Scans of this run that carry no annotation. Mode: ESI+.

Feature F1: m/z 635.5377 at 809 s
Strong (20-100%): 232.7717,310.9598,396.1780,431.0531,447.1157,463.0785,473.0480,477.2093,552.4927,553.0907,584.2093,609.0223,616.3693,619.1860

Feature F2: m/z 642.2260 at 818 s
Strong (20-100%): 242.0530,358.1165,375.9434,427.0417,439.0530,441.9591,480.0846,485.2092,559.0656,609.2297,623.2119,624.4033,625.2281,640.3033

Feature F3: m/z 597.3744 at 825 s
Strong (20-100%): 188.9592,240.8345,311.9282,325.8032,340.2427,379.1794,395.0843,499.2407,515.0784,551.0264,551.3589,552.1786,568.3770,579.1903

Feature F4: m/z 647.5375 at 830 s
Strong (20-100%): 319.1479,418.8322,423.1160,439.0646,461.1949,512.9651,513.2183,565.1624,586.2731,588.3032,616.1797,616.4634,631.1768,645.4022

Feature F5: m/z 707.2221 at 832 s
Strong (20-100%): 465.0531,481.0843,579.0537,590.4905,603.0540,607.2051,624.1801,625.1196,625.8727,627.2702,647.2410,661.4271,663.3534,705.4266

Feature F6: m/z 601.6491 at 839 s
Strong (20-100%): 257.0843,301.1467,304.8342,314.0217,319.1159,331.9288,334.9280,414.9907,446.1780,521.1807,571.2102,583.1870,583.4911,584.9850

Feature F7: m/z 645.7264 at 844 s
Strong (20-100%): 344.2407,355.8965,360.9591,403.0843,476.2097,487.3031,516.1469,543.2413,547.3029,563.1001,565.1420,583.1781,587.1785,627.3035

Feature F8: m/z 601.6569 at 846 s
Weak (0-20%): 583.6815,585.2144
Strong (20-100%): 319.8969,349.0532,414.9969,518.2410,521.1462,525.0538,543.2876,554.8969,555.3356,582.2946,582.5923,584.5728

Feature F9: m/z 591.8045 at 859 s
Strong (20-100%): 205.0222,250.9023,290.9593,387.0844,445.9907,511.0847,527.3659,529.2009,530.1817,545.0222,545.2263,547.1794,573.1766,573.3551

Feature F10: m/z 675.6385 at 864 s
Strong (20-100%): 284.9238,316.9592,335.9301,389.0050,418.8911,464.0888,475.1182,541.3240,542.2557,556.4160,645.4279,657.3383,658.1635,659.2963

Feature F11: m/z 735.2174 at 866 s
Weak (0-20%): 473.9903,485.1778,573.0214,598.2716,651.2720,689.2739,707.3344,733.5762
Strong (20-100%): 502.1001,519.2137,615.3948,653.0225,654.2101,654.4157

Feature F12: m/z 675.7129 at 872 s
Strong (20-100%): 195.9283,325.7719,419.9907,462.1189,462.9906,542.1825,555.3403,563.1179,563.4396,586.0447,595.0538,602.2723,657.4818,659.3033

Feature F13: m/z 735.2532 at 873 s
Strong (20-100%): 396.0532,408.1164,435.1319,440.9596,502.0273,553.1780,587.2717,633.2090,652.4908,653.4586,654.2341,654.9934,715.4040,733.4433

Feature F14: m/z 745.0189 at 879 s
Weak (0-20%): 551.2723,608.2339,662.6421,666.3347,675.4668,676.2875,677.3472,710.3045,739.0530
Strong (20-100%): 607.2678,663.4188,664.3534,665.3539,675.3405

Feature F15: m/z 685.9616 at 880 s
Strong (20-100%): 310.2117,428.0531,469.2092,515.3032,519.1799,602.2156,603.3254,604.0551,609.3462,617.1796,625.3973,640.2908,641.1479,669.3696

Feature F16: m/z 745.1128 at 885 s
Weak (0-20%): 382.8031,533.6471,551.2239,557.4279,607.4487,608.2607,663.8703,665.2291,665.4268,665.7469,666.4282,740.7043
Strong (20-100%): 663.3976,664.3447

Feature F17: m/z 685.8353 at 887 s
Weak (0-20%): 495.2090,516.2936,656.3970
Strong (20-100%): 428.2473,602.3541,603.2288,624.0536,638.4835,642.3034,656.6522,663.8972,667.5573,669.3981,684.2452

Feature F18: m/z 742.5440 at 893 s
Weak (0-20%): 266.9905,302.9907,459.0143,538.2404,563.0529,571.3390,601.4901,607.2168,608.3146,662.3276,664.4656,725.6473
Strong (20-100%): 663.3813,664.2626

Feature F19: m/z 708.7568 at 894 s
Weak (0-20%): 591.2097,605.2407,607.2694,608.2317,639.4536,640.5666,646.2520,662.8666,664.5053,665.4117,667.1469,691.1800
Strong (20-100%): 663.3328,664.3376

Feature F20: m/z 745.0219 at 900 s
Weak (0-20%): 477.3973,489.3466,507.0569,564.0110,603.1185,609.1512,643.0224,652.2095,659.4590,665.0546,688.2108
Strong (20-100%): 607.2293,664.4398,743.4708

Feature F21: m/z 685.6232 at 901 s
Strong (20-100%): 272.7711,279.0220,385.1470,445.1141,515.2472,574.2388,597.6469,599.2726,600.3975,617.3975,631.5546,641.6470,668.3654,676.2413

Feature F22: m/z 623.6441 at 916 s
Strong (20-100%): 203.0531,206.8639,277.9593,297.1151,367.1196,374.8564,381.1180,397.1156,425.1779,463.2406,520.3344,547.3552,579.4108,605.3672

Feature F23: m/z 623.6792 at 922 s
Weak (0-20%): 502.1156,519.3342
Strong (20-100%): 206.0851,313.1467,382.9594,417.0218,491.1468,508.1152,513.2725,541.1685,579.1783,590.8046,593.2504,604.3969

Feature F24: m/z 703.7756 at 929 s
Strong (20-100%): 345.9279,419.3968,423.9280,431.1567,432.9809,458.1571,463.0529,466.1469,485.9910,502.9923,551.2733,577.3047,635.2416,685.6261

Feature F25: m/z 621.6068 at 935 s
Strong (20-100%): 215.0215,315.0536,352.9928,394.8967,410.1468,413.0845,417.0221,471.1946,507.2123,538.2981,538.9905,565.4590,577.2098,603.3739

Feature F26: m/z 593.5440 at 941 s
Weak (0-20%): 310.9552,399.0829,419.0216,515.3976,532.1779,574.5510
Strong (20-100%): 239.8969,320.8685,413.1387,509.0218,509.9907,511.1780,511.9592,576.1174

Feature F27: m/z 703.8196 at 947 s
Weak (0-20%): 282.2718,284.8342,389.0843,420.0934,421.0220,503.1802,535.3657,570.2340,571.4301,614.1780,645.2719,685.3834
Strong (20-100%): 419.0312,569.2692

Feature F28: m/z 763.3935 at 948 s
Weak (0-20%): 574.1780,619.2425,621.5217,666.9603,680.3193,681.3257,681.6174,682.9595,683.2418,719.5215,743.3970,761.4282
Strong (20-100%): 682.2681,682.4609

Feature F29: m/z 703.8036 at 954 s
Strong (20-100%): 318.9908,351.9906,376.0854,376.9589,420.0529,446.1176,474.1491,476.9905,504.8970,569.2279,569.4993,621.2501,623.3669,647.2724

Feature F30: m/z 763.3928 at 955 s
Strong (20-100%): 347.1467,438.8344,467.0226,468.1469,545.2097,548.2417,612.4288,693.3971,695.2450,703.4008,719.3035,730.3661,761.2729,761.6194

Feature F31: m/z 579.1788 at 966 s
Strong (20-100%): 204.9278,256.9284,258.9912,274.0224,331.0531,381.0530,405.1783,435.1155,454.1160,505.1162,542.3347,560.3358,562.5549,577.3356

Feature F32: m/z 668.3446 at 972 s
Weak (0-20%): 298.9597,330.9286,451.0531,589.3582,595.3822,631.4599,649.2700
Strong (20-100%): 448.9907,586.2314,587.4237,588.1981,610.1783,612.2102,624.1795

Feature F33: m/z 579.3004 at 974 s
Weak (0-20%): 199.0529,298.6819,324.1729,367.8643,370.0201,419.1154,498.9545,506.2413,535.2342,561.3280
Strong (20-100%): 270.9355,362.8347,421.7419,577.2119

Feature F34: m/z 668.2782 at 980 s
Weak (0-20%): 416.9578,498.2079,581.0718,582.0835,585.3332,622.5527
Strong (20-100%): 286.9199,300.9906,428.2097,586.4752,587.3104,589.1523,623.3964,631.4542

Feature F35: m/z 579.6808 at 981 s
Weak (0-20%): 364.6780
Strong (20-100%): 220.8970,242.9282,270.0836,303.0867,330.8978,385.9592,402.9911,437.1463,452.3967,497.0630,509.1469,535.3649,542.2099

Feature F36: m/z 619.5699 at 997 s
Weak (0-20%): 573.3008,600.4487
Strong (20-100%): 219.0531,269.1014,397.1464,447.1156,456.9281,457.2156,461.1783,476.3972,531.3358,537.1810,539.1470,603.1768

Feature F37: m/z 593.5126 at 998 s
Weak (0-20%): 183.1140,227.1030,356.3950,467.0207,510.1349
Strong (20-100%): 221.9593,347.9905,424.9903,512.1149,576.4280

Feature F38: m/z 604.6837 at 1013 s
Strong (20-100%): 522.0510,523.1085,524.0920,542.2446,542.8415,544.8131,546.2189,547.9620,551.6165,584.3308,602.0637,602.5820,602.8794,603.1722

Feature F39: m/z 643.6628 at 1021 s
Strong (20-100%): 361.1444,416.0891,439.2718,458.9284,480.1471,498.9912,505.3064,557.2719,561.0913,562.5245,563.0589,597.0062,624.4909,625.5530

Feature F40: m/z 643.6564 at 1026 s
Weak (0-20%): 360.9220,369.1465,426.7097,560.1159,601.7982
Strong (20-100%): 357.7427,388.6783,492.0851,557.3029,561.7096,562.8053,595.8040,613.3030,625.0848

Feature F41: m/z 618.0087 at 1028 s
Weak (0-20%): 558.0535
Strong (20-100%): 319.1786,320.0843,334.8344,339.0859,341.1165,362.1468,456.1481,515.4596,537.1743,545.3966,573.1783,582.2406,600.3456

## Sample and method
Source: Fungi
MS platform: amaZon X
Preparation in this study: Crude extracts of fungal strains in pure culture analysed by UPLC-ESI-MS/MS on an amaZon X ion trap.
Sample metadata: setting: root endosphere isolate; material: crude extract of pure fungal culture; method: UPLC-ESI-MS/MS, amaZon X
Title: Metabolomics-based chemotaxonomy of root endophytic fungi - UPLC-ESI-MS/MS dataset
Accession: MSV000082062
